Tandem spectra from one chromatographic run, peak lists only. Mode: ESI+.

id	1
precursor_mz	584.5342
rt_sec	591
m/z|Relative
252.2641|26
270.2820|54
298.3088|62
299.3170|45
524.4452|24
524.5093|100
525.5075|32
548.5317|36
566.5049|53
566.5427|42
567.5701|50
582.3699|78
582.4783|31
582.8608|42

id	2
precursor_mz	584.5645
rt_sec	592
m/z|Relative
252.2691|15
270.2802|15
280.2998|19
285.2293|18
298.3144|48
316.3228|13
524.5031|35
525.5135|15
548.5403|30
566.5494|61
567.5593|13
582.3671|29
582.8541|22
584.5682|100

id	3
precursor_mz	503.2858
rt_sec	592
m/z|Relative
80.9467|5
90.9797|5
165.9250|7
210.0781|5
257.2741|5
321.2398|7
327.1445|5
343.2193|4
368.7783|5
384.1161|5
406.1001|7
415.2287|5
457.2743|18
503.2798|100

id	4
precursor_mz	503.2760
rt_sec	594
m/z|Relative
139.0739|3
241.0999|4
293.2514|4
309.0836|5
336.7279|4
431.7065|4
457.2828|11
500.4465|6
501.1347|3
501.2919|4
501.3502|11
501.4572|3
503.2832|100

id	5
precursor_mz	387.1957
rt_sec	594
m/z|Relative
133.0789|5
202.1708|6
221.1408|6
283.1531|9
341.1941|29
385.1371|4
385.2586|39
387.2007|100

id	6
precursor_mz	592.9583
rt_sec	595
m/z|Relative
117.0905|53
182.0898|35
207.1646|29
285.2233|100
313.3053|30
314.2435|36
314.2657|41
327.3374|33
343.7736|40
358.2432|29
584.4333|31
589.3475|47
591.3579|49
592.9564|68

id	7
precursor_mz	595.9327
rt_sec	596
m/z|Relative
117.0912|13
183.2103|14
265.1424|14
282.2750|16
310.3139|18
343.2633|15
552.8977|14
584.9215|15
592.5110|16
593.4001|19
593.4749|20
593.6199|15
593.8972|22
595.9368|100

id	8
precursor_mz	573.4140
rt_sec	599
m/z|Relative
145.0861|13
169.1076|10
284.7149|11
295.2049|10
321.2569|9
350.2785|12
357.3115|13
361.2254|21
379.2873|10
552.5271|11
562.9188|20
570.5544|12
571.4332|14
573.4173|100

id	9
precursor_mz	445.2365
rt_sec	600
m/z|Relative
107.9669|5
140.0452|8
208.1710|6
374.8466|4
374.9463|7
375.0854|5
399.2315|14
443.0339|6
443.2078|5
443.2505|6
443.2934|20
443.3258|11
443.4225|4
445.2396|100

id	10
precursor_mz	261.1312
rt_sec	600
m/z|Relative
134.9933|7
165.0917|6
216.0950|7
220.1633|9
230.8597|8
246.1592|5
261.1322|100

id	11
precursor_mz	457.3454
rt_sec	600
m/z|Relative
189.0420|12
199.1027|9
254.0052|7
289.1270|8
291.0363|7
306.7698|9
366.9861|6
381.7969|12
411.2698|6
436.0366|7
455.2500|7
455.3293|10
455.4353|8
457.3469|100

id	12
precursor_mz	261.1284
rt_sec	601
m/z|Relative
90.9755|100
161.0946|36
162.1026|65
202.1053|76
209.9031|45

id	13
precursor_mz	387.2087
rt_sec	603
m/z|Relative
109.1046|23
133.0857|22
261.0759|20
295.1945|22
318.9896|15
339.3452|22
341.2010|56
371.2263|52
385.2463|44
385.2929|100

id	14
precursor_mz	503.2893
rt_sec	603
m/z|Relative
89.0489|50
146.9623|64
190.9753|31
203.1049|38
281.2494|38
333.1287|36
400.2358|47
411.2858|91
457.2830|100
459.2963|41
472.2631|42
500.3556|73
500.4693|36
501.3714|78

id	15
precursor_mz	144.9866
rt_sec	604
m/z|Relative
86.9432|2
112.9470|2
121.9415|4
121.9670|100
123.9733|2
127.9774|2
131.9626|23
144.9830|27

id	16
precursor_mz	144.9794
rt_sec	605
m/z|Relative
116.9724|3
121.9659|100
131.9618|11
144.9829|29

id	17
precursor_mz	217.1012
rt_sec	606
m/z|Relative
80.9505|100
120.0668|69
153.9400|37
169.9570|37

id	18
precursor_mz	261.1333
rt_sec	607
m/z|Relative
81.0698|9
90.9765|8
124.0900|7
162.1066|7
190.1349|12
202.8240|12
220.8658|11
233.8981|14
259.0931|5
261.1309|100

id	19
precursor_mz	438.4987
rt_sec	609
m/z|Relative
87.0455|18
98.9851|100
115.9647|8
116.9936|8
161.1346|7
243.8678|10
262.8661|5
267.1737|9
268.1813|8
367.9905|6
368.8777|9
379.2229|13
401.9882|10
436.3647|9

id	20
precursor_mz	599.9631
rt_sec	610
m/z|Relative
89.0591|27
190.8932|22
221.1369|18
263.2119|55
281.1156|22
289.7238|18
331.2374|18
333.1934|17
463.3755|20
538.5142|21
541.4700|24
596.3871|21
597.4060|21
598.4487|100

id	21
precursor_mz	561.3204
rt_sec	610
m/z|Relative
123.0812|5
282.2859|11
310.3263|5
330.8370|5
341.1930|5
345.1666|5
387.3323|6
480.3405|5
515.3102|13
529.3038|6
559.3138|6
559.3782|100
559.4506|5
559.5146|30

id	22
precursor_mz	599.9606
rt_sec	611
m/z|Relative
89.0565|32
117.0906|36
187.0982|38
243.1826|33
263.2145|100
319.7560|36
389.2382|32
430.9642|34
446.8432|43
463.3889|33
463.4147|32
500.3004|39
596.8872|46
598.4435|97

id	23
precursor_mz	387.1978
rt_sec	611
m/z|Relative
137.1331|6
216.9240|3
242.2834|3
247.2494|4
296.1813|4
341.1936|5
344.9903|3
351.0886|3
385.2246|9
385.2596|33
387.1988|100

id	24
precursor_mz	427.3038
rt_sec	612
m/z|Relative
109.0263|4
171.0346|4
219.1338|4
220.0979|5
258.8869|4
282.2787|5
315.1634|4
365.2033|5
381.3288|4
382.3179|4
425.2884|5
425.3694|6
425.4902|5
427.3022|100

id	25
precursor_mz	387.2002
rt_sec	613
m/z|Relative
89.0627|5
91.0384|3
129.0497|4
304.9741|3
341.1867|10
342.1974|5
342.9012|3
371.2232|4
385.2595|32
385.3051|6
385.3436|3
387.2004|100

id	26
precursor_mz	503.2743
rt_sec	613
m/z|Relative
107.9692|33
127.1479|30
168.0813|26
247.1686|41
255.1638|24
355.1467|27
415.2291|23
437.2249|22
444.9706|23
455.1826|32
457.3188|23
458.2781|100
501.3086|65
501.3433|59

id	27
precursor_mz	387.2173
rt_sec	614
m/z|Relative
185.1084|19
326.2537|30
341.1715|15
341.2000|44
342.2070|15
345.2371|17
385.2445|100
385.3047|21

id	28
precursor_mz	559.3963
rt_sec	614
m/z|Relative
87.0472|100
113.0607|50
117.0929|86
124.0883|86
132.9781|62
215.1648|55
227.1311|62
261.1716|52
285.0233|56
465.2220|48
494.0201|47
515.3272|69
516.3253|91
557.3539|67

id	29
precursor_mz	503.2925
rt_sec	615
m/z|Relative
164.9276|36
175.1297|50
181.9514|24
197.0153|29
332.9786|48
353.2327|30
412.2710|45
437.1987|79
447.2863|52
456.9776|24
457.2753|100
484.3913|30
485.4548|55
501.3455|76

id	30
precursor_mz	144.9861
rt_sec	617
m/z|Relative
80.0963|5
118.9831|3
121.9663|100
131.9630|14
144.9849|29

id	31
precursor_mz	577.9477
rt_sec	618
m/z|Relative
133.0913|47
155.0700|36
200.1210|39
209.0143|41
221.1624|52
299.2393|100
300.2574|67
306.2923|56
345.1871|39
419.3745|45
456.2970|36
569.9403|39
575.3777|96
576.3897|60

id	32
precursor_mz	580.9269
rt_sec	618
m/z|Relative
87.0452|20
89.0650|13
155.1801|12
176.0641|11
190.9001|12
299.2348|19
463.2427|12
523.0611|16
559.8525|12
572.4365|13
573.0837|14
577.4043|16
578.4641|26
580.9258|100

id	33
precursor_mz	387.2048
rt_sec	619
m/z|Relative
140.9832|4
241.8812|5
317.2133|4
341.1978|10
342.1948|4
356.7597|5
371.2099|2
372.1937|4
385.1563|4
385.2183|7
385.2573|19
387.2003|100

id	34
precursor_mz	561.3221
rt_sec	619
m/z|Relative
95.0873|6
158.9419|6
245.2309|5
265.2646|6
337.2898|5
357.1938|5
358.1942|8
367.1652|6
457.2896|5
515.3268|15
558.9177|17
559.3801|100
559.5247|26
561.3270|71

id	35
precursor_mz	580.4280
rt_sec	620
m/z|Relative
175.9595|8
238.2610|8
242.1887|8
270.2187|10
299.2489|13
331.2075|10
386.3027|9
505.3273|9
522.5278|14
569.9484|11
570.4256|13
577.3867|11
577.5070|8
580.4295|100

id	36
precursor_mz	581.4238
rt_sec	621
m/z|Relative
89.0499|21
91.0740|23
229.2688|29
256.2595|24
299.7435|60
300.2391|26
378.2635|23
522.5335|52
563.3853|22
577.9371|21
578.4783|30
578.5280|23
579.8859|36
581.4312|100

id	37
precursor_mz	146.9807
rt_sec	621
m/z|Relative
123.9648|100
133.9581|10
146.9805|21

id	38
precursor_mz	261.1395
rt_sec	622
m/z|Relative
90.9837|100
162.1041|40
220.8838|80
223.9019|44
251.9047|38

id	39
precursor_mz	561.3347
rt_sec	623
m/z|Relative
140.0822|8
212.0881|6
401.2158|7
457.2742|8
459.2869|8
465.0035|6
515.3292|7
516.3140|7
552.1808|7
558.7007|7
558.9167|19
559.1865|6
559.3834|100
559.5175|73

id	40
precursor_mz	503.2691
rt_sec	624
m/z|Relative
115.0770|27
165.9264|19
180.0765|25
353.2307|20
400.2285|27
411.2711|25
412.2750|22
415.2007|19
435.1915|30
457.2725|76
458.2347|30
459.2850|18
498.2254|21
501.3597|100

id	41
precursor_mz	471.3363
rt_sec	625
m/z|Relative
87.0419|66
133.0766|70
145.0685|70
147.1161|52
223.1386|70
226.9061|80
265.0751|68
277.0608|55
307.3251|70
339.8533|100
408.9781|52
423.3357|70
427.2655|55
468.2654|52

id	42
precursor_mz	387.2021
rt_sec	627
m/z|Relative
107.9706|4
242.2878|3
249.0119|3
283.1474|4
312.1969|3
313.1858|3
318.2224|4
341.1932|8
358.8185|3
384.7112|3
385.1311|3
385.2625|15
385.2993|7
387.1995|100

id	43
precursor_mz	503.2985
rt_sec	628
m/z|Relative
159.0824|28
245.1862|25
249.1408|32
332.9771|22
357.1726|19
357.2738|45
415.0012|25
419.0037|25
437.9814|21
457.2805|100
458.3009|32
499.2323|24
500.3152|25
500.4706|26

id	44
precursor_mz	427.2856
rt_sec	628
m/z|Relative
205.1282|100
232.1526|67
247.1731|80
275.0898|67
311.1622|61
380.3034|98
425.2107|57
425.3673|39
425.4832|73

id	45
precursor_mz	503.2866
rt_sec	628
m/z|Relative
261.1444|4
264.0814|4
297.8284|5
438.2029|4
445.2405|4
446.9477|4
457.2760|11
465.0005|4
485.3485|3
500.3680|10
500.9838|4
501.3410|13
501.3857|6
503.2826|100

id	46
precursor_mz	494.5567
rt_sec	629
m/z|Relative
87.0446|100
158.9638|35
176.1508|45
187.0353|69
242.2896|34
322.9695|34
355.8206|59
363.1611|37
390.9373|39
401.8508|52
415.8158|34
435.4367|58
464.0384|34
486.2198|44

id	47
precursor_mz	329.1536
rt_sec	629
m/z|Relative
90.9723|15
222.8719|8
238.8790|6
261.1112|7
264.2708|8
281.9170|7
286.3237|7
286.9796|8
312.3213|9
327.1782|11
327.3830|15
329.1579|100

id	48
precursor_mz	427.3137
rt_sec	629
m/z|Relative
137.0612|100
171.1291|88
318.2529|62
322.1746|74
407.2427|53
425.2162|68

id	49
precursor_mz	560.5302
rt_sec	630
m/z|Relative
87.0455|21
117.0910|27
122.1063|20
203.1337|17
348.8501|16
458.7075|17
470.3167|18
501.5700|17
515.3231|34
522.3464|15
557.3663|28
558.2939|15
558.4103|100
558.9130|23

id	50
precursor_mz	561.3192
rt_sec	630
m/z|Relative
99.0807|1
243.1012|1
252.2691|2
277.0961|2
515.3232|2
558.4108|2
558.8956|1
558.9149|2
559.3811|16
559.5179|100
561.3232|19

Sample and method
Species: Homo sapiens
MS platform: maXis
Study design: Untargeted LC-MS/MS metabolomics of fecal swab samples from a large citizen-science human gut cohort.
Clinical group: unhealthy (not otherwise specified)
Extract: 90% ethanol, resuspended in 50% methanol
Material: feces
Data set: AmericanGut3K dataset
Keywords: Fecal
MassIVE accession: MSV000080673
